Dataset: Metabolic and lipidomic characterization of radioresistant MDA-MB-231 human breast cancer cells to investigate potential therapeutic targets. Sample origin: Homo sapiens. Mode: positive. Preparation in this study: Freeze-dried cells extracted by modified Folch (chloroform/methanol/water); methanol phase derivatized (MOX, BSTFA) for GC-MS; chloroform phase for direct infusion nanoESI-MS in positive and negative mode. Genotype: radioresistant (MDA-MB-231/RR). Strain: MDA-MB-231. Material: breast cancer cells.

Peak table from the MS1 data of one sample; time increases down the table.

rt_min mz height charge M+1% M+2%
0.01 824.7 2.8e4 - - -
0.02 895.3 2.8e4 - - -
0.02 770.4 2.0e4 - - -
0.02 816.3 3.8e4 - - -
0.02 1008.9 2.9e4 - - -
0.02 790.2 2.8e4 - - -
0.02 522.4 2.3e4 - - -
0.02 578.0 3.7e4 - - -
0.02 758.1 2.7e4 - - -
0.02 895.5 2.5e4 - - -
0.02 744.5 2.2e4 - - -
0.02 793.3 2.0e4 - - -
0.03 762.1 3.3e4 1 66 -
0.03 808.5 2.7e4 - - -
0.03 797.2 2.4e4 1 68 -
0.03 718.1 2.0e4 - - -
0.03 761.7 4.5e4 - - -
0.03 608.7 3.8e4 - - -
0.03 811.5 2.1e4 - - -
0.03 639.9 2.0e4 - - -
0.04 789.8 2.5e4 - - -
0.04 532.5 2.1e4 - - -
0.04 795.3 2.5e4 - - -
0.04 596.9 2.3e4 - - -
0.04 821.4 2.1e4 - - -
0.04 733.7 3.4e4 - - -
0.04 592.0 2.6e4 - - -
0.04 580.7 2.1e4 - - -
0.04 624.9 2.4e4 - - -
0.04 986.3 2.3e4 1 71 -
0.04 809.4 2.0e4 - - -
0.04 1020.3 2.0e4 - - -
0.05 608.2 3.2e4 - - -
0.05 704.4 2.2e4 1 60 -
0.05 600.4 2.1e4 - - -
0.05 754.6 2.1e4 - - -
0.05 1010.0 3.9e4 - - -
0.05 817.3 3.4e4 - - -
0.05 1035.0 2.7e4 - - -
0.05 1040.2 2.1e4 - - -
0.05 609.5 3.8e4 - - -
0.05 895.6 2.8e4 - - -
0.05 985.1 2.6e4 1 77 -
0.05 504.6 2.6e4 - - -
0.05 783.6 2.2e4 - - -
0.06 785.8 3.7e4 - - -
0.06 1008.8 3.5e4 - - -
0.06 984.5 2.0e4 - - -
0.06 768.1 2.0e4 - - -
0.06 610.1 3.8e4 - - -
0.06 624.5 2.5e4 - - -
0.06 791.3 2.2e4 - - -
0.06 687.1 2.1e4 - - -
0.06 594.4 3.8e4 - - -
0.06 804.8 3.7e4 - - -
0.06 820.8 2.9e4 - - -
0.06 576.2 2.5e4 - - -
0.06 1034.5 2.1e4 - - -
0.06 578.4 4.3e4 - - -
0.06 564.0 3.0e4 - - -
0.06 706.5 2.5e4 - - -
0.06 640.5 2.4e4 - - -
0.07 804.9 3.4e4 - - -
0.07 1035.7 2.9e4 - - -
0.07 522.8 2.4e4 - - -
0.07 1034.0 2.1e4 - - -
0.07 508.7 3.3e4 - - -
0.07 799.8 3.1e4 - - -
0.07 768.4 3.1e4 - - -
0.07 774.5 2.7e4 - - -
0.07 679.9 2.1e4 - - -
0.07 592.4 4.0e4 - - -
0.07 585.1 3.5e4 - - -
0.07 835.2 3.2e4 - - -
0.07 625.3 2.7e4 - - -
0.07 1015.3 2.3e4 - - -
0.07 814.4 2.3e4 - - -
0.07 902.6 2.0e4 - - -
0.08 532.1 3.3e4 - - -
0.08 628.0 2.3e4 - - -
0.08 776.7 2.0e4 - - -
0.08 784.5 4.1e4 - - -
0.08 985.4 4.1e4 - - -
0.08 613.0 3.1e4 - - -
0.08 1035.1 2.1e4 - - -
0.08 785.8 3.7e4 - - -
0.08 616.6 2.1e4 - - -
0.08 562.8 3.1e4 - - -
0.09 592.6 3.9e4 - - -
0.09 609.4 3.7e4 - - -
0.09 631.2 2.5e4 - - -
0.09 565.1 2.3e4 - - -
0.09 790.3 2.6e4 - - -
0.09 1033.3 2.2e4 - - -
0.09 642.1 2.0e4 - - -
0.09 576.2 2.7e4 - - -
0.09 748.3 3.0e4 - - -
0.09 775.4 3.0e4 - - -
0.09 778.3 2.2e4 - - -
0.09 624.7 3.4e4 - - -
